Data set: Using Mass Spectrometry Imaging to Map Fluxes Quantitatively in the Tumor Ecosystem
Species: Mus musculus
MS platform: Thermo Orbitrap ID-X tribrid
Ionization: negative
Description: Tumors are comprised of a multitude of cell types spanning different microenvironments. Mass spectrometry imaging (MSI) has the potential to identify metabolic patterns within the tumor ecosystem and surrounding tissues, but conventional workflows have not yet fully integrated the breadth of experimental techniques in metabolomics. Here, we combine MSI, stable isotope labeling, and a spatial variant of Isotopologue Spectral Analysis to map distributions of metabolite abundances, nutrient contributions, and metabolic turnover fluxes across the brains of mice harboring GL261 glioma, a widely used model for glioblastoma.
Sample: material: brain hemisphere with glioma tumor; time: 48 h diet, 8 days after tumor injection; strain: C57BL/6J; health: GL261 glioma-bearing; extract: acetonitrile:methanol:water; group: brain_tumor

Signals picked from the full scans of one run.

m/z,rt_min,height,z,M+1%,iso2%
174.037,6.60,9.2e4,1,21,28
173.495,6.60,7.3e4,-,-,-
358.119,6.60,6.5e4,-,-,-
118.033,6.60,6.5e4,-,-,-
357.116,6.60,6.0e4,-,-,-
174.036,6.60,5.8e4,-,-,-
353.102,6.60,4.5e4,-,-,-
178.051,6.62,1.4e5,-,-,-
175.042,6.62,9.9e4,-,-,-
177.047,6.62,8.8e4,-,-,-
273.038,6.65,6.8e4,-,-,-
136.042,6.65,5.4e4,-,-,-
120.029,6.65,4.7e4,-,-,-
94.981,6.68,4.8e5,-,-,-
89.024,6.68,1.1e5,1,11,-
119.026,6.68,9.4e4,-,-,-
92.035,6.68,6.7e4,-,-,-
103.040,6.71,3.0e5,-,-,-
91.022,6.71,1.6e5,-,-,-
214.048,6.71,7.1e4,-,-,-
171.006,6.71,6.2e4,-,-,-
174.017,6.74,1.2e5,-,-,-
118.023,6.74,1.2e5,-,-,-
117.019,6.77,8.9e4,-,-,-
78.959,6.80,3.3e5,-,-,-
104.035,6.80,1.2e5,-,-,-
107.045,6.80,6.8e4,-,-,-
105.039,6.80,4.0e4,-,-,-
214.049,6.83,5.0e5,1,10,7
121.033,6.83,3.8e5,-,-,-
94.981,6.83,3.4e5,-,-,-
217.059,6.83,2.5e5,1,5,4
118.023,6.83,9.6e4,-,-,-
105.039,6.83,5.0e4,-,-,-
237.062,6.83,5.0e4,-,-,-
103.040,6.86,2.2e5,-,-,-
151.043,6.86,1.9e5,1,12,-
229.012,6.86,7.3e4,1,11,10
234.029,6.86,6.4e4,-,-,-
323.028,6.86,5.0e4,1,12,5
